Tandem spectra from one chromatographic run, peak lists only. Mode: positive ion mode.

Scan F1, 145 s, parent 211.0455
211.0456, int 1000
183.0627, int 117
86.0502, int 113
153.9987, int 73
138.0596, int 46
98.0089, int 45
114.0336, int 31
155.0793, int 30
155.0008, int 14
184.0690, int 11
152.9916, int 10
127.0212, int 10
87.0544, int 8
156.0834, int 6

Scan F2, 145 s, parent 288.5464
110.0151, int 1000
116.0121, int 762
251.0341, int 435
223.0516, int 396
86.0498, int 246
178.0492, int 223
252.0371, int 72
111.0170, int 58
224.0549, int 52
117.0148, int 50
161.0317, int 47
137.9983, int 39
95.0100, int 38
83.0154, int 32
206.0336, int 29
183.0620, int 24
92.9956, int 24
87.0518, int 21
211.0462, int 20
179.0521, int 20

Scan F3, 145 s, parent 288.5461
110.0152, int 1000
116.0121, int 692
251.0345, int 427
223.0514, int 384
178.0495, int 263
86.0499, int 235
252.0377, int 80
111.0170, int 64
224.0544, int 52
117.0142, int 49
161.0322, int 45
137.9980, int 42
83.0150, int 41
95.0104, int 37
206.0323, int 33
183.0632, int 25
179.0528, int 24
92.9954, int 21

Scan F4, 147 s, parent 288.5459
110.0150, int 1000
116.0120, int 794
251.0340, int 500
223.0509, int 401
86.0499, int 255
178.0497, int 240
252.0366, int 92
111.0173, int 70
224.0533, int 62
161.0322, int 53
117.0151, int 52
137.9989, int 41
83.0150, int 31
183.0636, int 30
95.0104, int 27
206.0318, int 23
92.9955, int 21

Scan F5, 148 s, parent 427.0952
215.0381, int 1000
86.0497, int 108
185.0772, int 106
216.0412, int 77
195.0205, int 53
272.0349, int 51
211.0459, int 47
213.0605, int 46
213.0243, int 37
128.0442, int 36
310.0690, int 34
199.0493, int 33
229.0463, int 29
328.0732, int 26
183.0616, int 26
127.0235, int 25
116.0113, int 24
427.0939, int 24
169.0527, int 24

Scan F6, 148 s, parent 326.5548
244.0159, int 1000
185.0775, int 562
86.0501, int 450
128.0428, int 271
226.9964, int 245
169.0511, int 234
116.0116, int 223
245.0068, int 214
129.9853, int 214
147.0048, int 185
197.0354, int 175
213.0624, int 163
217.0305, int 162
310.0706, int 160
120.0209, int 145
209.0051, int 120
83.9986, int 111
211.0439, int 86
171.0322, int 86
322.0369, int 82
213.0208, int 78
229.0479, int 70
268.0429, int 57
110.0141, int 56
143.0479, int 53
170.0548, int 51
186.0794, int 49
210.0061, int 41

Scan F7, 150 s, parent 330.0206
245.0005, int 1000
217.0310, int 606
268.0414, int 456
143.0481, int 366
171.0300, int 322
147.9877, int 296
120.0204, int 273
169.0167, int 189
226.9949, int 181
129.9852, int 157
246.0050, int 144
316.0193, int 124
83.9980, int 120
102.0016, int 116
141.0319, int 97
194.0338, int 97
269.0428, int 94
86.0488, int 89
218.0324, int 83
116.0096, int 81
273.0339, int 52
229.0470, int 49
197.0340, int 46
288.0336, int 42
185.0751, int 41
144.0499, int 35
172.0325, int 30
84.0346, int 30

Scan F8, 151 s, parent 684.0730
230.0042, int 1000
243.0186, int 506
455.0744, int 353
215.0368, int 305
356.0509, int 282
684.0724, int 203
86.0491, int 190
231.0061, int 109
229.0461, int 107
456.0756, int 94
169.0259, int 89
244.0209, int 73
329.0299, int 71
197.0088, int 65
212.9865, int 65
427.0925, int 62
357.0528, int 58
413.0365, int 58
682.0273, int 43
155.0039, int 42
573.0468, int 41
669.0613, int 35
682.5339, int 34
216.0336, int 33
112.0291, int 32
185.0762, int 32
217.0292, int 29
132.9939, int 27

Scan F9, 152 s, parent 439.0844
326.0532, int 1000
229.0444, int 601
211.0423, int 535
439.0842, int 323
183.0601, int 298
86.0487, int 178
327.0559, int 135
98.0076, int 87
125.9906, int 75
230.0473, int 74
212.0445, int 46
308.0514, int 24
328.0561, int 23
184.0632, int 23
195.0186, int 22

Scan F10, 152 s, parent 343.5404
229.0436, int 1000
214.0275, int 466
169.0256, int 323
112.0280, int 237
142.0271, int 217
186.0446, int 189
86.0494, int 184
230.0492, int 169
197.0068, int 148
156.0179, int 143
127.0221, int 135
120.0188, int 131
155.0045, int 106
157.0311, int 90
311.0343, int 86
217.0316, int 85
113.0130, int 81
183.0611, int 71
185.0734, int 66
115.0266, int 64
116.0103, int 60
154.0222, int 59
243.0183, int 56
118.0253, int 56
215.0336, int 46
224.9894, int 45
110.0136, int 43
216.0305, int 43

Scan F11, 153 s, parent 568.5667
230.0020, int 1000
226.0095, int 229
339.0394, int 121
86.0482, int 91
231.0043, int 80
212.9850, int 80
129.0363, int 73
115.0263, int 64
183.0591, int 63
198.0268, int 60
197.0307, int 53
468.0214, int 51
229.0443, int 37
84.0323, int 36
120.0182, int 35
199.0122, int 31
211.0413, int 30
329.0258, int 28
132.9918, int 27
110.0112, int 24
169.0488, int 24
226.9932, int 23
244.0136, int 23
440.0459, int 22
215.0345, int 22
200.0400, int 21
227.0124, int 20

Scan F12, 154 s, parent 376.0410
229.0421, int 1000
120.0172, int 395
376.0417, int 325
217.0262, int 200
245.0085, int 186
230.0451, int 108
86.0473, int 58
263.0091, int 56
183.0580, int 47
246.0112, int 38
185.0725, int 32
244.0078, int 27
218.0306, int 23
102.9975, int 23
121.0197, int 23
132.0335, int 20
98.0037, int 20

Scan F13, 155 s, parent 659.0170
659.0170, int 1000
344.0127, int 443
141.0289, int 168
169.0112, int 155
199.0082, int 142
226.9902, int 120
491.0105, int 116
120.0167, int 112
229.0040, int 92
345.0164, int 70
217.0252, int 60
316.0116, int 56
245.0042, int 52
298.0085, int 42
183.0209, int 36
492.0135, int 33
541.9960, int 28
183.0576, int 28
588.0122, int 27
247.0069, int 25
215.0323, int 21
358.0207, int 19
326.0108, int 19
641.0182, int 17
200.0107, int 17
244.0100, int 16
413.0154, int 15
230.0045, int 15

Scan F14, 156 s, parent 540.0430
215.0313, int 1000
200.0390, int 664
228.0208, int 194
86.0470, int 188
155.0376, int 156
183.0562, int 125
211.0377, int 115
216.0331, int 92
141.0290, int 85
316.0317, int 82
183.0198, int 68
308.0432, int 68
195.0148, int 65
201.0413, int 64
537.0369, int 61
409.0406, int 61
125.9888, int 53
294.0364, int 50
418.0338, int 47
98.0053, int 40
167.0323, int 38
391.0421, int 38
229.9979, int 36
126.0235, int 36
312.0382, int 33
83.9947, int 31
427.0466, int 30
120.0167, int 28

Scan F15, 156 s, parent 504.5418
229.9986, int 1000
226.0057, int 228
212.9805, int 130
231.0020, int 97
198.0254, int 89
339.0341, int 78
197.0296, int 71
468.0167, int 70
115.0243, int 57
132.9904, int 55
86.0468, int 54
325.0280, int 51
169.0464, int 45
215.0320, int 44
438.0565, int 40
101.0146, int 39
229.0410, int 31
214.0493, int 28
136.0048, int 26
340.0403, int 25
83.9955, int 23
227.0082, int 23
120.0152, int 20

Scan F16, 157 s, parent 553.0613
326.0460, int 1000
360.0142, int 343
229.0397, int 339
263.0076, int 241
327.0488, int 156
200.0382, int 128
155.0386, int 55
86.0469, int 54
228.0195, int 54
325.0255, int 48
230.0426, int 39
125.9886, int 35
183.0179, int 33
171.0620, int 32
553.0637, int 29
141.0283, int 27
328.0486, int 25
195.0135, int 23
98.0046, int 22
167.0326, int 20

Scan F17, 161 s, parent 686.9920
229.0397, int 1000
440.0322, int 310
216.9728, int 281
120.0158, int 159
166.9954, int 155
211.9952, int 151
230.0424, int 131
188.9909, int 128
287.9751, int 126
207.0077, int 114
533.9554, int 114
184.9975, int 112
170.9888, int 103
157.0164, int 100
308.9912, int 86
535.0001, int 74
441.0341, int 69
183.0558, int 65
128.9981, int 63
86.0467, int 60
234.9906, int 56
343.0268, int 50
184.0137, int 48
646.9817, int 45
194.9769, int 45
313.9945, int 44
618.9683, int 43
217.9759, int 42

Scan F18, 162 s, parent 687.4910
229.2057, int 1000
685.5247, int 275
440.3508, int 275
217.1301, int 207
230.2098, int 150
684.5283, int 138
212.1495, int 137
331.2523, int 129
288.1840, int 128
218.1392, int 115
120.1035, int 109
167.1160, int 97
534.3435, int 92
207.1583, int 91
441.3533, int 89
189.1277, int 89
185.1319, int 82
535.3878, int 74
171.1120, int 72
309.2152, int 67
86.1092, int 55
157.1305, int 55
235.1601, int 51
535.8873, int 48
343.2758, int 47
647.4501, int 44
183.1874, int 44
678.9753, int 43

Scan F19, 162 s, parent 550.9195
230.1651, int 1000
136.1027, int 301
365.3025, int 188
155.1136, int 167
235.1966, int 141
217.1809, int 131
337.3026, int 129
116.0918, int 94
263.1994, int 93
245.1826, int 93
231.1684, int 90
213.1343, int 90
183.1880, int 87
120.1034, int 60
127.1100, int 55
326.2806, int 53
86.1087, int 52
133.0866, int 51
211.1919, int 48
316.2223, int 44
399.2927, int 39
229.2059, int 38
227.1534, int 37
252.1894, int 35
137.1058, int 34
366.3043, int 33
240.2248, int 33
360.2750, int 32

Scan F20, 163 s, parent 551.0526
230.2207, int 1000
136.1357, int 316
155.1512, int 260
235.2532, int 208
365.3917, int 187
217.2345, int 178
326.3599, int 153
245.2425, int 145
116.1195, int 133
337.3815, int 133
183.2337, int 130
231.2212, int 122
263.2623, int 108
120.1325, int 108
213.1863, int 82
229.2610, int 78
316.2997, int 59
211.2420, int 59
399.3954, int 44
127.1412, int 42
137.1376, int 40
252.2499, int 38
133.1173, int 36
261.2450, int 36
195.2018, int 34
360.3614, int 33
338.3880, int 32
171.1904, int 30

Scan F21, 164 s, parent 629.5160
328.3013, int 1000
629.5163, int 671
183.1899, int 424
155.1148, int 347
127.1114, int 344
229.2065, int 326
217.1841, int 244
213.1724, int 219
211.1928, int 215
86.1093, int 199
120.1051, int 198
627.4966, int 194
383.3178, int 180
329.3048, int 166
215.1886, int 162
244.1870, int 149
302.2211, int 147
512.4073, int 134
116.0931, int 114
284.2042, int 104
360.2769, int 99
399.3028, int 98
326.2872, int 96
245.1844, int 89
173.1673, int 82
475.4100, int 78
342.2682, int 76
195.1551, int 74

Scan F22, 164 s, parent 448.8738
116.0924, int 1000
120.1036, int 783
171.1873, int 664
86.1102, int 353
84.0562, int 295
101.0879, int 289
342.2612, int 276
199.1881, int 224
217.1830, int 191
245.1874, int 167
227.1512, int 163
121.1072, int 135
226.1634, int 116
195.1553, int 104
214.1862, int 104
167.1538, int 97
427.3759, int 90
215.1891, int 84
110.0898, int 77
314.2604, int 74
223.1580, int 73
126.0808, int 73
183.1906, int 68
358.2987, int 68
229.2074, int 67
233.2220, int 66
87.1152, int 62
278.2329, int 61

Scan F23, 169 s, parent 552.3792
229.1552, int 1000
552.3796, int 755
86.0895, int 415
183.1481, int 320
230.1137, int 314
211.1443, int 309
326.2083, int 249
324.2307, int 238
550.7679, int 158
439.2968, int 140
293.1866, int 129
230.1587, int 114
245.1122, int 113
244.1309, int 108
215.1405, int 102
365.2192, int 92
116.0672, int 90
136.0732, int 88
342.2423, int 86
120.0767, int 86
327.2141, int 82
126.0510, int 81
263.1413, int 69
184.1508, int 67
84.0373, int 65
217.1338, int 59
325.2321, int 55
212.0999, int 52

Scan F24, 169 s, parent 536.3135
326.2103, int 1000
229.1556, int 333
327.2125, int 175
308.1641, int 49
230.1602, int 46
183.1121, int 36
126.0514, int 32
195.1120, int 31
244.1273, int 30
98.0541, int 24
328.2186, int 23
215.1400, int 21
116.0644, int 21

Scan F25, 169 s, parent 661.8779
245.1146, int 1000
229.1535, int 219
244.1292, int 162
496.3191, int 157
86.0901, int 154
199.1069, int 150
583.3291, int 147
298.1788, int 142
246.1155, int 137
217.1333, int 99
101.0668, int 93
169.1324, int 93
171.1098, int 87
120.0768, int 87
326.2076, int 81
397.2475, int 80
308.1640, int 79
197.1280, int 77
342.1822, int 74
230.1140, int 68
183.1482, int 67
116.0666, int 66
344.1807, int 59
659.3462, int 56
360.1922, int 55
660.3672, int 55
497.3174, int 53
136.0726, int 51

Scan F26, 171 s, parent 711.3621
428.2148, int 1000
181.0947, int 371
331.1618, int 364
86.0898, int 311
120.0757, int 278
429.2193, int 271
229.1557, int 258
323.1726, int 245
296.1619, int 236
195.1131, int 225
698.3895, int 215
278.1497, int 199
171.1089, int 197
673.3361, int 191
199.1048, int 176
226.1165, int 175
215.1396, int 175
617.3314, int 174
183.1452, int 162
244.1281, int 158
344.1794, int 158
367.2339, int 143
599.3172, int 142
391.2347, int 138
526.2726, int 135
699.3887, int 134
209.0895, int 128
212.1379, int 127

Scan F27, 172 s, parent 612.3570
344.1830, int 1000
199.1419, int 894
583.3232, int 479
245.1236, int 477
171.1456, int 439
342.1791, int 388
227.1052, int 383
229.1541, int 351
120.0748, int 304
195.1110, int 295
298.2110, int 288
199.1029, int 279
345.1860, int 278
101.0647, int 257
217.1351, int 248
183.1467, int 246
200.1464, int 231
455.2635, int 222
229.1167, int 196
169.1331, int 190
118.0809, int 188
230.1142, int 165
464.2821, int 150
84.0387, int 139
126.0491, int 139
86.0897, int 135
427.2712, int 131
326.1810, int 124

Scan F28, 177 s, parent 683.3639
230.1126, int 1000
355.1866, int 115
231.1154, int 103
454.2561, int 71
86.0896, int 55
229.1540, int 49
329.1809, int 29
213.0850, int 24
455.2631, int 22

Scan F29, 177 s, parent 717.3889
245.1125, int 1000
229.1541, int 492
508.2776, int 474
583.3248, int 394
169.1305, int 368
217.1331, int 258
230.1124, int 223
86.0909, int 208
213.1207, int 202
244.1287, int 196
120.0760, int 182
246.1152, int 182
607.3434, int 182
116.0651, int 179
136.0728, int 172
195.1090, int 169
381.2162, int 165
509.2775, int 158
197.1273, int 153
409.2107, int 151
584.3257, int 149
263.1434, int 136
310.1399, int 136
344.1796, int 118
342.1860, int 116
183.1469, int 115
455.2736, int 112
608.3474, int 110

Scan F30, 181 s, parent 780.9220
344.1806, int 1000
169.1304, int 927
536.2744, int 748
338.1357, int 486
583.3260, int 453
360.1929, int 417
437.2043, int 334
245.1232, int 321
120.0743, int 316
508.2796, int 311
342.1777, int 267
635.3417, int 267
197.1274, int 254
607.3490, int 226
199.1058, int 220
636.3480, int 220
86.0896, int 205
296.1982, int 201
409.2061, int 201
183.1103, int 199
310.1414, int 197
410.2026, int 194
455.2689, int 193
227.0987, int 187
183.1471, int 179
472.2946, int 171
208.1039, int 166
229.1177, int 165

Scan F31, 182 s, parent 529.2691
229.1535, int 1000
255.1105, int 531
283.1093, int 401
227.1200, int 392
155.0780, int 233
230.1561, int 186
217.1350, int 142
86.0904, int 127
130.0616, int 126
127.0789, int 121
399.2045, int 121
116.0651, int 118
302.1483, int 118
120.0764, int 107
398.2207, int 89
380.1681, int 84
256.1167, int 80
136.1103, int 79
526.2764, int 76
199.0986, int 75
299.1032, int 75
498.2417, int 74
284.1385, int 73
244.1278, int 67
474.2527, int 65
165.0759, int 60
228.1242, int 60
210.1046, int 59

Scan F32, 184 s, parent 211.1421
211.1424, int 1000
154.0714, int 110
86.0882, int 100
155.1498, int 57
169.0912, int 57
135.9665, int 47
183.1421, int 47
184.1461, int 41
114.0824, int 39
153.0554, int 37
83.0380, int 34
98.0335, int 34
153.1008, int 34
110.0428, int 31
157.0726, int 31
130.0614, int 30
138.1164, int 28
128.0859, int 24
194.1252, int 24
195.1249, int 23
115.0660, int 19

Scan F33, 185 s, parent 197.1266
197.1267, int 1000
141.1405, int 142
154.0620, int 130
98.0317, int 101
169.1256, int 87
124.1016, int 78
150.1223, int 72
101.0751, int 69
180.1026, int 69
93.0658, int 64
113.0689, int 64
100.0708, int 61
179.1110, int 58
109.0712, int 49

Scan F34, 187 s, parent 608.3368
336.1930, int 1000
251.1014, int 753
364.1931, int 544
215.1354, int 358
206.0805, int 332
86.0896, int 253
319.1667, int 250
183.1489, int 226
229.1519, int 195
337.1974, int 181
252.1110, int 168
263.1014, int 162
224.0922, int 160
211.1389, int 132
245.1082, int 130
365.1896, int 114
273.1507, int 89
318.1826, int 88
120.0766, int 85
369.2247, int 85
195.1096, int 80
605.3289, int 80
211.1590, int 76
316.1841, int 74
116.0615, int 67
344.1817, int 67
126.0884, int 64
422.2422, int 64

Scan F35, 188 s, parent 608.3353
336.1908, int 1000
364.1865, int 624
251.1035, int 438
215.1395, int 381
206.0773, int 297
86.0901, int 276
319.1652, int 265
230.1133, int 185
245.1286, int 129
337.1952, int 124
245.1095, int 108
166.0788, int 100
252.1051, int 100
120.0757, int 94
244.1272, int 93
229.1529, int 92
126.0504, int 87
211.1432, int 84
130.0477, int 80
146.0190, int 78
216.1371, int 78
253.1108, int 77
116.0653, int 76
227.1134, int 71
237.1198, int 71
412.2583, int 71
207.0843, int 70
225.0976, int 70

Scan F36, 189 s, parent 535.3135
293.1842, int 1000
265.1862, int 531
180.1026, int 482
294.1901, int 306
321.1845, int 272
229.1548, int 223
194.1154, int 218
533.2928, int 210
167.1162, int 205
245.1091, int 197
237.1933, int 192
215.1360, int 187
532.2816, int 148
196.1716, int 145
377.2293, int 127
489.2690, int 119
224.0750, int 117
281.1079, int 111
344.1364, int 109
182.1176, int 106
533.7712, int 106
263.1382, int 104
245.1365, int 101
87.0512, int 96
269.1499, int 96
420.3495, int 96
222.0577, int 93
338.1596, int 91

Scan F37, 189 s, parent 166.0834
120.0748, int 1000
84.9525, int 583
166.0829, int 221
137.1042, int 205
139.1170, int 145
149.0518, int 141
130.0718, int 133
134.0056, int 133
107.0459, int 112
145.0971, int 108
147.0769, int 96
129.8541, int 52

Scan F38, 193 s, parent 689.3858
326.2086, int 1000
229.1536, int 373
251.1008, int 323
224.0902, int 257
364.1838, int 201
336.1894, int 167
319.1626, int 140
263.1040, int 118
252.1052, int 93
206.0808, int 81
327.2098, int 81
120.0044, int 62
120.0776, int 46
337.1934, int 44
110.0654, int 42
167.1176, int 42
126.0534, int 38
267.1230, int 37
264.1187, int 36
217.0903, int 35
122.0199, int 35
183.1456, int 33
128.0292, int 31
379.6564, int 31
157.0948, int 30
230.1698, int 30
392.6812, int 30
573.2627, int 28

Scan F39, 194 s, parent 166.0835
120.0763, int 1000
166.0858, int 279
84.9529, int 226
143.9912, int 190
163.0645, int 115
139.1160, int 111
112.0213, int 89
117.0634, int 82
120.9793, int 79
162.0178, int 79
108.0623, int 72
149.0985, int 69
81.0248, int 39

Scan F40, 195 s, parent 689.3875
326.2060, int 1000
229.1533, int 353
251.1047, int 281
327.2078, int 146
224.0934, int 137
364.1873, int 133
183.1459, int 115
152.0756, int 113
217.0853, int 109
252.0988, int 105
686.4020, int 102
217.1042, int 91
480.7473, int 85
176.0152, int 81
205.0979, int 81
207.1126, int 78
325.1671, int 78
189.1214, int 72
202.1201, int 72
249.1731, int 72
285.1674, int 70
397.6566, int 70
427.2180, int 70
226.1553, int 68
263.1053, int 68
449.9995, int 68
588.1678, int 68
685.2205, int 68

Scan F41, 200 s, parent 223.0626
223.0649, int 1000
209.0715, int 299
211.1232, int 244
154.0228, int 220
142.9648, int 205
164.9814, int 205
177.0226, int 197
166.9829, int 189
201.0076, int 189
176.0448, int 181
121.0322, int 165
209.0031, int 165
132.0758, int 150
189.0213, int 134
191.0233, int 134
211.0236, int 126

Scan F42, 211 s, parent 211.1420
211.1416, int 1000
138.1236, int 138
183.1463, int 112
154.0664, int 51
155.1477, int 45
98.0552, int 42
142.0689, int 41
115.0843, int 36
195.9953, int 33
88.9441, int 31
166.1139, int 31
86.0858, int 30
97.0186, int 29
184.1472, int 29
151.0881, int 25
114.0901, int 24
117.1170, int 23
193.1516, int 13

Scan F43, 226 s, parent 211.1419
211.1412, int 1000
98.0532, int 127
154.0699, int 67
183.1505, int 60
86.0907, int 53
138.1232, int 49
114.0873, int 47
111.0370, int 36
141.1038, int 34
83.0850, int 32
153.0479, int 28
195.0893, int 28
149.1061, int 27
206.0312, int 27
171.9727, int 26
205.0342, int 25
207.0412, int 25
126.0681, int 24
80.0409, int 23
133.0376, int 23
166.1122, int 22
116.9780, int 19
143.9905, int 19
167.0688, int 17
183.0060, int 15

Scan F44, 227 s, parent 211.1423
211.1409, int 1000
86.0904, int 106
98.0547, int 62
183.1435, int 60
154.0677, int 39
193.0354, int 37
120.9703, int 28
195.1293, int 28
127.0865, int 27
107.0159, int 23
133.9493, int 22
112.0195, int 21
136.1028, int 20
156.1494, int 16
155.1526, int 15

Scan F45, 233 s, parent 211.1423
211.1402, int 1000
86.0888, int 264
114.0869, int 173
183.1461, int 101
110.0679, int 71
152.1025, int 59
109.9631, int 53
138.0170, int 53
150.9764, int 47
175.0068, int 45
129.9782, int 44
138.1234, int 41
151.0738, int 41
110.0528, int 39
184.1446, int 39
117.0629, int 35
145.9841, int 30
156.0976, int 26

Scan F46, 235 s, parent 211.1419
211.1422, int 1000
86.0888, int 120
183.1496, int 90
84.9529, int 54
182.9719, int 45
98.0553, int 41
154.0824, int 31
87.0946, int 27
123.1116, int 26
138.1251, int 26
155.1514, int 25
155.0721, int 23

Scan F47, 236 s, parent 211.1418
211.1424, int 1000
86.0871, int 231
138.1245, int 130
98.0543, int 102
153.0477, int 68
183.1443, int 61
135.0835, int 53
154.0701, int 52
100.0693, int 46
176.9998, int 42
151.0807, int 41
170.9792, int 39
194.1051, int 35
114.0730, int 28
140.8876, int 27

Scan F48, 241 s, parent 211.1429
211.1416, int 1000
86.0899, int 120
98.0541, int 120
154.0695, int 84
112.9723, int 67
183.1460, int 67
169.1057, int 55
112.0180, int 45
150.9802, int 41
187.1174, int 38
184.1576, int 36
188.0580, int 27
155.0802, int 22
162.0048, int 22

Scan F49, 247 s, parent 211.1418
211.1414, int 1000
86.0913, int 191
98.0525, int 100
183.1407, int 83
140.1309, int 50
136.9630, int 47
164.0092, int 45
127.0829, int 43
155.1484, int 43
193.1411, int 38
156.0368, int 37
165.0723, int 37
127.0961, int 35
84.9447, int 32
114.0872, int 32
191.9854, int 32
139.9976, int 30
162.0022, int 28
194.1121, int 23

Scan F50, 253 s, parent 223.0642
223.0619, int 1000
154.1375, int 612
195.0310, int 612
198.9896, int 592
188.1221, int 571
177.9577, int 551
159.9859, int 531
175.0667, int 490
216.9704, int 490
115.0490, int 469
207.0272, int 469
214.0369, int 469
165.0529, int 449
129.9749, int 428
194.9810, int 428
151.9949, int 326

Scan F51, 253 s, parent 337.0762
337.0771, int 1000
331.1149, int 203
229.1573, int 146
277.0681, int 138
262.2481, int 134
86.0906, int 126
84.0759, int 123
257.0823, int 123
230.1524, int 119
262.9921, int 119
179.0628, int 100
125.0150, int 88
149.0118, int 84
289.0519, int 80
127.1192, int 73
139.0610, int 69
189.0148, int 69
84.9522, int 65
300.0725, int 65
335.1748, int 65
246.1346, int 61
259.9081, int 61
289.0955, int 57

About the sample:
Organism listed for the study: Homo sapiens
MS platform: maXis
Preparation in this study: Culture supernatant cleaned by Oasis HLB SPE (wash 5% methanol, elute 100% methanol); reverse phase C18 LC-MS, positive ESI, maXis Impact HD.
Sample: extract: SPE, 100% methanol elution; strain: Corynebacterium sp. HFH0082; setting: aerobic; method: C18 reverse phase, positive ESI, maXis Impact HD; material: culture supernatant; medium: tryptic soy broth
Project: HMP cultures full set
MassIVE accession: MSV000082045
